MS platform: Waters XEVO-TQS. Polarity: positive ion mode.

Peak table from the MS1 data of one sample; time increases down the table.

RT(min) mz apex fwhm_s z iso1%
21.78 183.288 4.7e6 136 - -
21.78 336.868 4.2e6 38 - -
21.83 199.997 5.2e6 38 - -
21.83 303.964 5.1e6 152 - -
21.83 208.128 4.8e6 38 - -
21.83 211.969 4.5e6 16 - -
21.83 126.116 4.5e6 44 - -
21.83 364.075 4.4e6 41 - -
21.83 194.940 4.1e6 89 - -
21.83 205.311 3.7e6 41 - -
21.89 295.065 4.7e6 47 - -
21.89 142.058 4.3e6 22 - -
21.89 147.244 3.8e6 25 - -
21.94 211.265 4.6e6 16 - -
21.94 305.116 4.5e6 32 - -
21.94 195.004 4.1e6 57 - -
21.94 210.625 3.9e6 32 - -
21.94 345.574 3.7e6 13 - -
21.99 202.238 5.5e6 79 - -
21.99 295.001 4.8e6 44 - -
21.99 337.060 3.9e6 25 - -
22.04 331.747 5.4e6 221 - -
22.04 201.150 4.2e6 54 - -
22.10 180.599 6.5e6 28 - -
22.10 138.792 5.1e6 95 - -
22.10 223.108 4.8e6 47 - -
22.10 163.441 4.5e6 41 - -
22.10 200.253 4.5e6 47 - -
22.10 167.539 4.5e6 19 - -
22.10 211.841 4.3e6 32 - -
22.10 228.294 4.3e6 41 - -
22.10 127.012 3.7e6 25 - -
22.15 126.180 5.2e6 25 - -
22.15 210.304 5.0e6 25 - -
22.15 201.854 4.9e6 85 - -
22.15 163.313 4.7e6 114 - -
22.15 313.246 4.7e6 51 - -
22.15 226.758 4.4e6 28 - -
22.15 139.241 4.3e6 25 - -
22.15 295.129 3.9e6 54 - -
